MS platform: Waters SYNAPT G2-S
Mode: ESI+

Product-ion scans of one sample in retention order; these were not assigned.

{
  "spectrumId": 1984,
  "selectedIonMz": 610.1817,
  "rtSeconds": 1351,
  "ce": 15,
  "ms2": [[221.0850,545],[222.0833,178],[266.9998,941],[268.0007,281],[281.0509,700],[355.0695,999],[356.0735,190],[357.0609,164],[400.9846,254],[401.9821,175]]
}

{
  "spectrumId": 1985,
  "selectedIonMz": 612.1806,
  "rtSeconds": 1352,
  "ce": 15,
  "ms2": [[147.0646,556],[221.0822,336],[267.0004,770],[267.9968,283],[268.9971,289],[281.0539,719],[282.0503,354],[355.0679,999],[356.0698,348],[357.0654,964]]
}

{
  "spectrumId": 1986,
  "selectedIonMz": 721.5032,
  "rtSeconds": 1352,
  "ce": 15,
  "ms2": [[281.0463,223],[294.2739,217],[428.9861,253],[462.0561,999],[470.1355,282],[514.5949,306],[688.3347,241],[688.4125,300],[691.2498,323],[694.6056,229]]
}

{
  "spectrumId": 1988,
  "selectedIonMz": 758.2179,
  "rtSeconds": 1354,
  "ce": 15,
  "ms2": [[147.0658,273],[207.0322,200],[221.0843,345],[266.9993,173],[281.0505,999],[282.0514,367],[283.0478,155],[341.0177,490],[355.0695,203],[415.0377,246]]
}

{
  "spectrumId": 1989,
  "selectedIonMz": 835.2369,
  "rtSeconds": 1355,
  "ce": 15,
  "ms2": [[147.0651,246],[221.0834,522],[222.0873,366],[281.0518,789],[282.0515,393],[283.0457,378],[343.0184,252],[355.0699,728],[356.0710,999],[357.0655,941]]
}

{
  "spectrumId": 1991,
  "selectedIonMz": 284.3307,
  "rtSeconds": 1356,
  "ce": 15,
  "ms2": [[173.0630,46],[175.0994,53],[178.9609,71],[212.0730,47],[249.7594,79],[250.9646,85],[266.9928,95],[267.9996,51],[268.9996,67],[284.3307,999]]
}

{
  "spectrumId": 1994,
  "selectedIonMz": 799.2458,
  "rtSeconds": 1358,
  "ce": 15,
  "ms2": [[171.9333,674],[240.9906,558],[254.1432,612],[255.1210,519],[376.1162,999],[458.9151,558],[742.3874,596],[772.2216,558],[777.6927,472],[788.3304,604]]
}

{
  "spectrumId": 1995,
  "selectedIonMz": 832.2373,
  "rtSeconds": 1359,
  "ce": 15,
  "ms2": [[147.0662,237],[207.0327,196],[221.0845,376],[266.9982,278],[281.0508,657],[282.0518,179],[341.0182,321],[355.0687,999],[356.0694,293],[832.2358,97]]
}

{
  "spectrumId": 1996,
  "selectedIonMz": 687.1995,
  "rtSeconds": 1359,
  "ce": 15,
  "ms2": [[207.0311,513],[222.0862,486],[281.0525,518],[341.0168,999],[343.0115,947],[343.0190,740],[344.0148,415],[355.0722,458],[431.0872,629],[432.0822,601]]
}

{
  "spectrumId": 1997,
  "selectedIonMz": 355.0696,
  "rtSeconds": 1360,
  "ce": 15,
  "ms2": [[171.0997,191],[213.1086,237],[250.9639,260],[252.9816,384],[266.9992,377],[267.9978,271],[278.2533,401],[279.9218,999],[299.1861,384],[301.0172,372]]
}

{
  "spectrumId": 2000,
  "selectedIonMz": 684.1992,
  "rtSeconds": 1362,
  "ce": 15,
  "ms2": [[147.0661,289],[207.0325,470],[221.0846,384],[266.9986,320],[281.0531,216],[341.0176,999],[342.0167,305],[355.0686,410],[429.0881,582],[430.0890,294]]
}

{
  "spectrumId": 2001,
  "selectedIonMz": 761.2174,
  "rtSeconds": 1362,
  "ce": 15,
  "ms2": [[147.0669,301],[223.0812,269],[281.0507,943],[282.0504,663],[283.0486,999],[341.0147,491],[342.0190,331],[343.0164,634],[431.0846,261],[761.2156,244]]
}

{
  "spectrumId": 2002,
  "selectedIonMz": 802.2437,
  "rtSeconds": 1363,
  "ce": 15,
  "ms2": [[104.1062,526],[232.9697,999],[247.9329,540],[252.7792,540],[254.1712,702],[341.0138,526],[489.6825,810],[571.6689,567],[712.0307,810],[790.9532,540]]
}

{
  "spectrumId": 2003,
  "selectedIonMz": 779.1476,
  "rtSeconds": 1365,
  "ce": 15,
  "ms2": [[112.8952,39],[210.0093,32],[333.0444,52],[387.2789,30],[393.2432,33],[507.4287,31],[509.4557,42],[610.5938,32],[641.4413,46],[779.1453,999]]
}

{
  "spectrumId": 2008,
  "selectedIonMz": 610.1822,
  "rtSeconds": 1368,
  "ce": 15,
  "ms2": [[221.0852,631],[266.9952,550],[267.0018,490],[267.9961,193],[281.0518,825],[285.0077,184],[355.0698,999],[356.0679,508],[357.0664,262],[400.9845,260]]
}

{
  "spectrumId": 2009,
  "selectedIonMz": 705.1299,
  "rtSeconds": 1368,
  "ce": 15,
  "ms2": [[114.0661,428],[171.1343,99],[220.0233,86],[284.2653,73],[342.7096,77],[568.6711,68],[687.1202,95],[694.1354,73],[694.8558,99],[705.1290,999]]
}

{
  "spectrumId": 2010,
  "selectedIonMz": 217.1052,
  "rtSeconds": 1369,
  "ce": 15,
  "ms2": [[107.0846,880],[131.0849,663],[133.1056,619],[144.0572,642],[158.0993,999],[163.1176,975],[174.0502,785],[174.2062,928],[189.0174,856],[217.1089,714]]
}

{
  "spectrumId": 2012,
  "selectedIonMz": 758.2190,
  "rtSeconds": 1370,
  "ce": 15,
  "ms2": [[147.0668,206],[207.0320,222],[221.0846,324],[281.0506,999],[282.0513,185],[283.0482,177],[326.9657,217],[341.0176,439],[429.0878,134],[758.2222,165]]
}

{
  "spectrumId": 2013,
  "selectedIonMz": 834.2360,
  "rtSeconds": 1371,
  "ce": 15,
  "ms2": [[221.0831,591],[266.9983,407],[281.0511,849],[282.0527,268],[341.0122,166],[341.0198,182],[342.0150,201],[355.0692,999],[356.0712,516],[357.0674,480]]
}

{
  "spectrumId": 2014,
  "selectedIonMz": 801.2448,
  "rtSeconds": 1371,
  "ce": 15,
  "ms2": [[112.8954,80],[184.0753,80],[187.1242,108],[197.9710,999],[255.2252,78],[283.2617,93],[459.0535,77],[518.3032,97],[609.7313,80],[783.1205,112]]
}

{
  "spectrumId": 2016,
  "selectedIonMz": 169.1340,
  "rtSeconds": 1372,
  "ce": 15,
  "ms2": [[110.0838,744],[115.0527,387],[124.0959,411],[136.0645,842],[153.0465,999],[167.0681,685],[169.1375,705]]
}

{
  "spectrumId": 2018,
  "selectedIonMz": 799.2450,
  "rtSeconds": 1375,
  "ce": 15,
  "ms2": [[174.0625,765],[524.4709,607],[637.1311,625],[703.0906,635],[710.6591,999],[716.9056,616],[764.6318,635],[776.9925,794],[777.5217,616],[799.2499,672]]
}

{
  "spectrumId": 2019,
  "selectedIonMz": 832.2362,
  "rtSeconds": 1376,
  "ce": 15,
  "ms2": [[147.0659,225],[207.0330,188],[221.0838,505],[266.9988,301],[281.0509,687],[282.0503,231],[341.0178,267],[355.0696,999],[356.0698,343],[357.0682,171]]
}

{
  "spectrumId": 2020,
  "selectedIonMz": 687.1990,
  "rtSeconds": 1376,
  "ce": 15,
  "ms2": [[221.0852,226],[222.0854,207],[341.0151,539],[342.0137,208],[342.0215,282],[343.0151,999],[344.0150,214],[357.0656,233],[402.9796,214],[431.0864,495]]
}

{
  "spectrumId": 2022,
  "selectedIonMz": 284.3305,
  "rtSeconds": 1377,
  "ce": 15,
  "ms2": [[135.9921,68],[155.0891,73],[183.1028,108],[209.1143,63],[240.2285,54],[241.2325,112],[251.9638,80],[267.0019,59],[268.0025,184],[284.3328,999]]
}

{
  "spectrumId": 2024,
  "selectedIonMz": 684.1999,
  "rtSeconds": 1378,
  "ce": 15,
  "ms2": [[207.0320,395],[221.0850,539],[266.9975,260],[281.0497,295],[341.0174,999],[342.0186,337],[343.0142,201],[355.0693,346],[429.0880,529],[430.0869,204]]
}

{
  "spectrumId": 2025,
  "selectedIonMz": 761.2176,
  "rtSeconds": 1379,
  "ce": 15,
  "ms2": [[147.0655,279],[207.0327,282],[281.0499,999],[282.0468,382],[282.0553,297],[283.0520,439],[284.0480,260],[341.0185,325],[342.0168,308],[343.0153,375]]
}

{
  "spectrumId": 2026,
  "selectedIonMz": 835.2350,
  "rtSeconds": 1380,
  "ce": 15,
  "ms2": [[221.0849,641],[266.9982,544],[281.0488,842],[281.0565,350],[282.0500,571],[283.0492,525],[355.0667,999],[356.0664,781],[357.0635,536],[357.0729,385]]
}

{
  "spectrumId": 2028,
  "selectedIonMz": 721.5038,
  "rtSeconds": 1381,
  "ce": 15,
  "ms2": [[215.0219,333],[271.1672,291],[368.8222,999],[585.2724,266],[604.3606,350],[606.8156,450],[625.4606,458],[650.0717,308],[675.0562,624],[721.5040,285]]
}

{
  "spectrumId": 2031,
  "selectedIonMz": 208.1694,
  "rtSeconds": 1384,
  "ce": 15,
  "ms2": [[162.0907,159],[165.1174,64],[176.1072,153],[177.1122,62],[178.1197,139],[178.1254,214],[192.1380,628],[193.1396,117],[193.1466,624],[208.1693,999]]
}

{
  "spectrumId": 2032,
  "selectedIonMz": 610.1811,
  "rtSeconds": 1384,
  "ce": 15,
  "ms2": [[147.0661,210],[221.0852,475],[266.9960,213],[267.0028,342],[267.9996,146],[281.0535,430],[355.0695,999],[356.0655,178],[356.0752,171],[400.9849,126]]
}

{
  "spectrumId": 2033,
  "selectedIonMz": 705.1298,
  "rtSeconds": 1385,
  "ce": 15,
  "ms2": [[133.0885,64],[212.8438,66],[296.1101,90],[456.7366,177],[595.4293,68],[617.6119,137],[638.4869,68],[646.2770,92],[705.1254,999],[705.1384,318]]
}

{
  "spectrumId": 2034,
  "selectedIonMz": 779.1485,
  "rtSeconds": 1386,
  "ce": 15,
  "ms2": [[112.8981,46],[270.9622,58],[502.6500,55],[509.4554,58],[510.3416,48],[521.4633,53],[539.4935,62],[548.6984,68],[777.4673,47],[779.1462,999]]
}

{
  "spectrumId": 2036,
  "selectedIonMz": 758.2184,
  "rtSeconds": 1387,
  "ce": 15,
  "ms2": [[147.0660,194],[221.0838,215],[281.0506,999],[282.0504,217],[341.0175,423],[342.0185,167],[343.0142,106],[355.0677,165],[415.0350,144],[429.0869,129]]
}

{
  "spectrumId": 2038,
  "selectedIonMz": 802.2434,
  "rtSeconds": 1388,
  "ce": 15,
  "ms2": [[176.8737,749],[265.1799,649],[472.4365,816],[518.0908,649],[531.0933,782],[535.7974,649],[632.4261,716],[697.8528,982],[748.3421,849],[796.0562,999]]
}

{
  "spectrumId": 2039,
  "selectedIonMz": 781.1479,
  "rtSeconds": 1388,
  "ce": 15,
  "ms2": [[111.9421,87],[355.1265,77],[509.4547,80],[523.4748,91],[537.4916,103],[727.8116,117],[734.0743,103],[765.3476,190],[768.0772,129],[781.1461,999]]
}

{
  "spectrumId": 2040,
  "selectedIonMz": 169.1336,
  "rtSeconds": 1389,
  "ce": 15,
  "ms2": [[108.1547,999],[145.1027,269],[151.1221,265],[169.1328,252]]
}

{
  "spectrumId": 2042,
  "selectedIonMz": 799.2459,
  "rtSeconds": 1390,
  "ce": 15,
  "ms2": [[207.7707,881],[209.0309,618],[349.2162,790],[400.7502,599],[419.1281,754],[482.2523,999],[642.5480,718],[682.8641,654],[685.6843,636],[714.4880,954]]
}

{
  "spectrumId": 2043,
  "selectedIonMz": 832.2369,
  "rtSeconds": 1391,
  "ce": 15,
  "ms2": [[147.0658,207],[207.0331,182],[221.0848,661],[222.0852,150],[266.9983,342],[281.0500,893],[282.0520,263],[341.0176,288],[355.0688,999],[356.0714,377]]
}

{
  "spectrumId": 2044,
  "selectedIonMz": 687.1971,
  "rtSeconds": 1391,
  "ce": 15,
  "ms2": [[147.0681,488],[207.0359,340],[221.0827,470],[268.9958,366],[341.0192,384],[342.0204,496],[343.0147,999],[357.0670,456],[430.0856,360],[431.0830,856]]
}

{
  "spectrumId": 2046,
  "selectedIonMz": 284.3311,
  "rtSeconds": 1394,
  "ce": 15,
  "ms2": [[141.0719,61],[198.9563,65],[201.1541,113],[209.0601,145],[240.2294,63],[240.2354,96],[248.9893,77],[250.9659,119],[252.9666,111],[284.3325,999]]
}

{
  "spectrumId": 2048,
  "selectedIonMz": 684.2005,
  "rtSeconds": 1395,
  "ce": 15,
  "ms2": [[207.0321,398],[221.0847,479],[266.9985,395],[281.0507,399],[341.0174,999],[342.0175,376],[343.0153,222],[355.0690,437],[429.0865,515],[430.0870,259]]
}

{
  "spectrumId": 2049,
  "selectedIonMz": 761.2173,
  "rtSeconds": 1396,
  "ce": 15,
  "ms2": [[147.0668,408],[221.0850,295],[281.0510,999],[282.0497,523],[283.0487,474],[284.0536,269],[341.0175,215],[343.0141,242],[417.0343,258],[505.0994,170]]
}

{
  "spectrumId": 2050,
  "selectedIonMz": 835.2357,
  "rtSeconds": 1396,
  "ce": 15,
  "ms2": [[221.0841,559],[267.0028,526],[267.9977,436],[281.0503,638],[282.0540,649],[283.0489,518],[343.0186,405],[355.0685,999],[356.0688,799],[357.0674,482]]
}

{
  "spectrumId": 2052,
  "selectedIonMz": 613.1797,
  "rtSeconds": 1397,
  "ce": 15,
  "ms2": [[223.0822,303],[268.0011,222],[268.9968,213],[269.9925,306],[281.0501,544],[283.0495,258],[356.0596,226],[356.0748,517],[357.0684,999],[358.0672,349]]
}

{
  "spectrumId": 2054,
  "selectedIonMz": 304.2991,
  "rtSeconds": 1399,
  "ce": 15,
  "ms2": [[206.1169,46],[206.8288,61],[212.2373,999],[213.2418,238],[250.9689,153],[251.1183,46],[262.1791,146],[269.7760,47],[296.1177,48],[304.2975,935]]
}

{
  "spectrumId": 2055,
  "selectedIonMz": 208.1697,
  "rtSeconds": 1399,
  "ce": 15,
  "ms2": [[162.0928,132],[165.1153,59],[176.1078,276],[177.1156,62],[178.1236,214],[179.1261,57],[192.1356,315],[192.1410,456],[193.1449,477],[208.1701,999]]
}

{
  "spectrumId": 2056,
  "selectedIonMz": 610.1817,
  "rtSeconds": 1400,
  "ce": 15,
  "ms2": [[147.0670,248],[221.0836,426],[266.9983,721],[267.9981,186],[281.0497,625],[281.0560,162],[282.0529,200],[355.0696,999],[356.0691,320],[400.9845,288]]
}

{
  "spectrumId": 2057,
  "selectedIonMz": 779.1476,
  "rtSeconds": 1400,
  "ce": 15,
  "ms2": [[276.8338,43],[277.2734,66],[277.7266,126],[355.0689,48],[472.2890,61],[509.4594,57],[649.5095,106],[706.8918,58],[770.0367,60],[779.1494,999]]
}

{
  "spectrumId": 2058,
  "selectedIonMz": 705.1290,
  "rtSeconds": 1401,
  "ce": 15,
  "ms2": [[164.1057,77],[185.1147,94],[347.1528,89],[396.8223,127],[453.2757,139],[566.5029,77],[680.9442,104],[686.3901,96],[695.5191,154],[705.1273,999]]
}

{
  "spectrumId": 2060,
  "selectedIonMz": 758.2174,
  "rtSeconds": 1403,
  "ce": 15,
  "ms2": [[147.0664,247],[207.0326,227],[221.0845,273],[281.0512,999],[282.0506,260],[326.9640,177],[341.0177,490],[355.0695,270],[429.0866,206],[503.1079,186]]
}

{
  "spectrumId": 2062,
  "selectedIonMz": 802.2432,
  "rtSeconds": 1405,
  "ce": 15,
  "ms2": [[215.1844,649],[260.1894,804],[264.1849,519],[356.9591,623],[366.7223,610],[443.6692,532],[507.3898,685],[559.4927,999],[675.5931,558],[746.4411,558]]
}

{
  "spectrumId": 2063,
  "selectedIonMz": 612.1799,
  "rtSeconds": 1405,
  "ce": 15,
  "ms2": [[147.0667,456],[221.0818,677],[223.0841,546],[266.9960,423],[267.0019,397],[281.0481,391],[282.0468,418],[355.0701,999],[356.0689,904],[357.0711,900]]
}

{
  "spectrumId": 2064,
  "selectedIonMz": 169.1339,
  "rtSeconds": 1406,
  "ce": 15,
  "ms2": [[128.0499,999]]
}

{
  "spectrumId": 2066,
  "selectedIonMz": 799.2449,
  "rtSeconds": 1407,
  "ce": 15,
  "ms2": [[146.1076,373],[165.1094,280],[317.7682,207],[339.2655,999],[340.2148,466],[363.3445,215],[453.1578,509],[470.0435,409],[517.0463,194],[686.6752,194]]
}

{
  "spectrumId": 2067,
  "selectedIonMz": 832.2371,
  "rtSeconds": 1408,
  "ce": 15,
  "ms2": [[147.0661,132],[221.0844,363],[266.9989,277],[281.0507,701],[282.0492,180],[341.0173,222],[355.0698,999],[356.0697,376],[357.0670,157],[429.0872,118]]
}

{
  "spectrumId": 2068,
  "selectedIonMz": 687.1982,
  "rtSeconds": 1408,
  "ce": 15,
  "ms2": [[179.0865,280],[207.0307,359],[221.0837,647],[268.9974,369],[341.0154,668],[342.0164,487],[343.0139,999],[344.0133,332],[357.0697,460],[431.0840,826]]
}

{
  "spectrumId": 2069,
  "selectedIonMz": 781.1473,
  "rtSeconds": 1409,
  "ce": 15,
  "ms2": [[171.1479,45],[509.4488,47],[523.4550,45],[523.4813,51],[528.8485,93],[543.1320,54],[594.2079,71],[660.6332,56],[704.6138,42],[781.1437,999]]
}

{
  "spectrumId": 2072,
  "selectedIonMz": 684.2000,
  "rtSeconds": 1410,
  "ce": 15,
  "ms2": [[147.0656,300],[207.0323,322],[221.0842,378],[266.9988,315],[281.0505,243],[341.0176,999],[342.0187,306],[355.0697,264],[429.0872,495],[430.0882,306]]
}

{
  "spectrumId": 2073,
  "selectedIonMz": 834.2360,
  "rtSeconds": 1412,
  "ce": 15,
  "ms2": [[147.0670,317],[221.0846,629],[266.9987,472],[281.0518,870],[282.0556,217],[341.0205,262],[355.0700,999],[356.0700,648],[357.0669,406],[834.2321,346]]
}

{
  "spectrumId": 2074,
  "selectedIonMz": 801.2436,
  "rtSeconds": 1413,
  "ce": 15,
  "ms2": [[112.8977,533],[154.1217,546],[184.0738,871],[184.1346,506],[210.1517,839],[283.2546,453],[370.8044,679],[458.7753,999],[743.4592,480],[754.5297,519]]
}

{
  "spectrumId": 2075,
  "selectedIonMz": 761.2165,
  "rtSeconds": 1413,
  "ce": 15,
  "ms2": [[221.0858,425],[281.0515,999],[282.0518,545],[283.0486,487],[342.0233,366],[343.0115,201],[343.0197,203],[356.0739,267],[417.0306,195],[430.0870,190]]
}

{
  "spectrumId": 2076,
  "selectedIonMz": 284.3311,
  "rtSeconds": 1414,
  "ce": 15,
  "ms2": [[134.9948,46],[176.9870,44],[180.1205,53],[180.9424,77],[200.2048,44],[211.1350,50],[240.2332,57],[250.9652,153],[266.9979,105],[284.3304,999]]
}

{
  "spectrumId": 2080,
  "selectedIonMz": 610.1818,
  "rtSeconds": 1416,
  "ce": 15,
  "ms2": [[147.0661,248],[221.0839,400],[266.9956,407],[267.0032,406],[268.0013,203],[281.0499,514],[355.0693,999],[356.0675,357],[357.0618,256],[400.9857,344]]
}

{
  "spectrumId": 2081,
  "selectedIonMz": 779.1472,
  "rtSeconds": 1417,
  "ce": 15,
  "ms2": [[237.1616,91],[356.7507,89],[470.1546,101],[509.4497,116],[600.2162,89],[600.4432,85],[700.3889,101],[727.9956,101],[779.1385,999],[779.1533,930]]
}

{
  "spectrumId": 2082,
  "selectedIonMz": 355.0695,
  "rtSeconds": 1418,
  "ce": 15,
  "ms2": [[148.1758,517],[164.9503,606],[251.9708,999],[266.9987,427],[324.9835,988],[326.0237,460],[326.9627,415],[339.1809,494],[341.0150,561],[341.0258,741]]
}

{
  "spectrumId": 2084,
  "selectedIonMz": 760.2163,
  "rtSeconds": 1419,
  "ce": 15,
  "ms2": [[147.0653,232],[207.0324,209],[221.0847,264],[281.0509,999],[282.0522,554],[283.0493,237],[341.0176,425],[342.0159,318],[343.0151,270],[429.0885,131]]
}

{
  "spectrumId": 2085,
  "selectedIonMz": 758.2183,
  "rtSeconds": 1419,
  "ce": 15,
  "ms2": [[147.0664,206],[207.0330,192],[221.0840,208],[281.0507,999],[282.0517,269],[326.9649,171],[341.0167,332],[355.0686,148],[415.0341,149],[503.1047,140]]
}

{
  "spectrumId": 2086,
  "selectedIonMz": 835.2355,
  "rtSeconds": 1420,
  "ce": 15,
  "ms2": [[147.0665,349],[221.0838,592],[223.0820,345],[281.0524,604],[283.0483,574],[355.0691,999],[356.0706,607],[357.0657,896],[772.3320,303],[835.2410,349]]
}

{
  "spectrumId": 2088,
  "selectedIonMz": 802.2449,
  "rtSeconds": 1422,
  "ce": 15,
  "ms2": [[104.0715,333],[114.8931,346],[177.1122,639],[233.0880,386],[278.8681,333],[290.7713,626],[397.3053,320],[441.2581,853],[786.6364,999],[794.0070,346]]
}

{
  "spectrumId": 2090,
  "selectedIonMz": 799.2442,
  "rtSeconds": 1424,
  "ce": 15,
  "ms2": [[148.8726,999],[359.3187,588],[388.8290,865],[420.6689,588],[462.5106,646],[658.4236,596],[670.2215,697],[692.3550,672],[754.8185,596],[785.4774,604]]
}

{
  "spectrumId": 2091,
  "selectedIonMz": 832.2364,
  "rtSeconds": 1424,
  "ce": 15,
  "ms2": [[221.0847,451],[266.9989,384],[281.0514,628],[282.0503,152],[326.9634,145],[341.0186,204],[355.0684,999],[356.0697,376],[357.0684,165],[429.0857,132]]
}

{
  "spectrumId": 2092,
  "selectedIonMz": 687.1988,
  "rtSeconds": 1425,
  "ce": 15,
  "ms2": [[207.0355,464],[282.0537,406],[312.0096,634],[341.0192,509],[342.0189,469],[343.0089,602],[343.0155,999],[344.0169,542],[357.0732,509],[431.0810,634]]
}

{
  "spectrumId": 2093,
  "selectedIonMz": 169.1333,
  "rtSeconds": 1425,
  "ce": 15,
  "ms2": [[109.0657,509],[112.9218,384],[113.0605,512],[118.1131,410],[124.1336,487],[127.0556,615],[135.0853,999],[141.1415,512],[153.0558,410]]
}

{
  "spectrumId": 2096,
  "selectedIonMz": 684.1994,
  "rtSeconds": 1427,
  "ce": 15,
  "ms2": [[147.0662,165],[207.0333,308],[221.0844,378],[266.9987,260],[281.0498,281],[341.0174,999],[342.0159,243],[343.0153,207],[355.0690,304],[429.0877,416]]
}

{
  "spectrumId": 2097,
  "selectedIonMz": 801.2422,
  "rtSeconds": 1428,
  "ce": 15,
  "ms2": [[175.1514,465],[308.0055,603],[309.7657,406],[349.1726,999],[380.1393,376],[430.8315,583],[432.9451,910],[553.3956,356],[626.0794,415],[679.3702,722]]
}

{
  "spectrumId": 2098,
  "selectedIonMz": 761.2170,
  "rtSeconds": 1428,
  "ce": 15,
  "ms2": [[147.0663,353],[207.0323,279],[221.0829,459],[223.0849,282],[281.0498,999],[282.0505,761],[283.0476,928],[341.0165,370],[343.0135,691],[761.2137,359]]
}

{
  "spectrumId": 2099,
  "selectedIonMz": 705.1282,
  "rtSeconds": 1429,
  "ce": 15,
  "ms2": [[154.0457,62],[222.1863,125],[310.3040,63],[312.3031,62],[373.0905,65],[496.7129,62],[583.0880,65],[589.7344,107],[677.0828,69],[705.1320,999]]
}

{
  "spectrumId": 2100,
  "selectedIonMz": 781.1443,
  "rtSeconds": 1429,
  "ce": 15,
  "ms2": [[321.9970,108],[454.8649,68],[458.6555,77],[509.4588,117],[521.4460,80],[523.4672,82],[546.7139,155],[711.5699,59],[715.2728,83],[781.1428,999]]
}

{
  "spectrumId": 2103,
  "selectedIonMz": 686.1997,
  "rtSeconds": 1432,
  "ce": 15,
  "ms2": [[207.0332,593],[221.0847,567],[266.9985,393],[281.0520,375],[341.0167,999],[342.0160,550],[343.0157,874],[355.0706,410],[430.0872,479],[431.0869,847]]
}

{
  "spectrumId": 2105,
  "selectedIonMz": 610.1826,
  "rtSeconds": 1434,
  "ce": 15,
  "ms2": [[221.0840,595],[222.0841,173],[266.9998,994],[281.0509,680],[282.0538,143],[355.0657,449],[355.0721,999],[356.0692,320],[357.0669,364],[400.9845,250]]
}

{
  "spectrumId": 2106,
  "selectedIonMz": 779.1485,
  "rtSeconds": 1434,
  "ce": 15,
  "ms2": [[114.8936,68],[231.2824,74],[284.2619,62],[296.2365,51],[347.4099,97],[507.4384,68],[509.4604,69],[545.0057,94],[685.3083,54],[779.1506,999]]
}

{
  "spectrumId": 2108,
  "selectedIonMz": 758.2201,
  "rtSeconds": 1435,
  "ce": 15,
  "ms2": [[147.0658,216],[207.0333,289],[221.0848,244],[281.0510,999],[282.0518,243],[341.0178,407],[355.0687,185],[415.0368,162],[429.0883,142],[758.2224,145]]
}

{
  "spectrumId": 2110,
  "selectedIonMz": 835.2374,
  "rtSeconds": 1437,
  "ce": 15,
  "ms2": [[221.0856,673],[223.0845,548],[266.9982,385],[281.0513,999],[282.0522,460],[341.0170,528],[355.0683,887],[356.0684,626],[357.0695,705],[835.2377,412]]
}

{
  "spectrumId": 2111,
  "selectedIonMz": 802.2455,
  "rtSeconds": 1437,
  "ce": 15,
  "ms2": [[107.0824,330],[361.1072,299],[400.9869,354],[473.3085,268],[496.7024,260],[648.2926,322],[691.0123,275],[735.5617,574],[742.7061,999],[744.8862,566]]
}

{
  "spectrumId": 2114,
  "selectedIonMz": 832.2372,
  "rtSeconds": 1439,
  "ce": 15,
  "ms2": [[147.0656,192],[221.0850,496],[266.9980,296],[281.0509,737],[282.0525,175],[341.0170,310],[355.0694,999],[356.0705,326],[357.0656,202],[832.2374,180]]
}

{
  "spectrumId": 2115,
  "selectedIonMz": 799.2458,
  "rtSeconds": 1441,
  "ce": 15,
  "ms2": [[184.0749,999],[229.1476,500],[356.3034,799],[357.0618,624],[370.9622,512],[377.8452,450],[412.3132,437],[524.4701,774],[643.1644,562],[727.3984,437]]
}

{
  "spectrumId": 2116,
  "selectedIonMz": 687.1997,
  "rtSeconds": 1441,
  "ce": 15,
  "ms2": [[207.0326,344],[221.0817,308],[341.0187,883],[342.0162,688],[343.0161,746],[344.0143,342],[355.0685,320],[357.0717,385],[431.0867,999],[432.0862,307]]
}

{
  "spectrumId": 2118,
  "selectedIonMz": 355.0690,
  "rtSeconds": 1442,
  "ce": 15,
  "ms2": [[105.0700,176],[120.0799,201],[147.1190,165],[228.1773,246],[250.9681,306],[251.9643,246],[252.9631,201],[286.2408,356],[301.2185,160],[324.9850,999]]
}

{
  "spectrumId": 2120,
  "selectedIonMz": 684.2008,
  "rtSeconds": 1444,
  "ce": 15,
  "ms2": [[207.0328,386],[221.0851,431],[266.9993,321],[281.0500,263],[341.0177,999],[342.0181,297],[343.0156,246],[355.0698,405],[429.0879,529],[430.0867,281]]
}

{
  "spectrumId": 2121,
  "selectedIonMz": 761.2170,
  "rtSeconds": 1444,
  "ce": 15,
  "ms2": [[147.0672,223],[208.0345,213],[281.0518,999],[282.0503,610],[283.0493,699],[341.0174,351],[342.0177,212],[395.8822,251],[431.0917,206],[505.1063,297]]
}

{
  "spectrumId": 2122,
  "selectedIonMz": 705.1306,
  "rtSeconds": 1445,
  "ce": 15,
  "ms2": [[287.0754,156],[423.7474,153],[432.0747,197],[496.6558,211],[565.5022,226],[631.4108,153],[646.4279,197],[664.7032,244],[705.1207,913],[705.1365,999]]
}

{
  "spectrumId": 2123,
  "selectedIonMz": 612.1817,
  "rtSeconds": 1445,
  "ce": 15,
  "ms2": [[147.0664,419],[222.0829,485],[266.9989,529],[267.9989,390],[281.0469,528],[281.0521,668],[355.0700,415],[356.0693,999],[357.0649,389],[357.0739,657]]
}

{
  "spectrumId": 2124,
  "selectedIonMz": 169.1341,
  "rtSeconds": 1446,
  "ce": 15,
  "ms2": [[105.0705,764],[121.0554,360],[137.0837,603],[151.0844,422],[169.1335,999],[169.1380,493]]
}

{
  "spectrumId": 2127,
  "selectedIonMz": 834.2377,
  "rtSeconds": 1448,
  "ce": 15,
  "ms2": [[221.0858,630],[266.9996,261],[281.0519,839],[282.0518,419],[283.0483,390],[341.0167,285],[355.0688,999],[356.0697,613],[357.0681,316],[834.2363,370]]
}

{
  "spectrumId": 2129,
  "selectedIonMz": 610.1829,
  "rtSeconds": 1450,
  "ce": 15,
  "ms2": [[147.0661,157],[221.0838,406],[266.9993,628],[267.9981,215],[281.0526,485],[355.0695,999],[356.0699,387],[357.0685,200],[400.9849,252],[401.9857,184]]
}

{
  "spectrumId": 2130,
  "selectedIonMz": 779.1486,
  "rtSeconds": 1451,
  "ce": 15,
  "ms2": [[112.8960,81],[283.2674,88],[352.8086,60],[370.8178,60],[481.4282,98],[509.4494,111],[523.4695,82],[741.5748,68],[779.1431,872],[779.1592,999]]
}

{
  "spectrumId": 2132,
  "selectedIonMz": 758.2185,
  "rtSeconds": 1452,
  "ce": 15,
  "ms2": [[147.0656,215],[207.0325,254],[221.0842,310],[281.0515,999],[282.0540,189],[283.0481,172],[326.9659,211],[341.0180,474],[355.0698,197],[415.0347,199]]
}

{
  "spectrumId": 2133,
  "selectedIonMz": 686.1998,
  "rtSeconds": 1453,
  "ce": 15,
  "ms2": [[207.0323,403],[221.0842,432],[222.0867,373],[266.9992,372],[341.0160,999],[342.0174,886],[343.0162,683],[429.0840,525],[430.0890,473],[431.0841,449]]
}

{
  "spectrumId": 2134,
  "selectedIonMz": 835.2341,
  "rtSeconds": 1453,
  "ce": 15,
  "ms2": [[147.0661,261],[221.0850,999],[223.0822,298],[266.9972,352],[281.0512,863],[282.0506,352],[283.0473,349],[355.0685,893],[356.0695,798],[357.0665,968]]
}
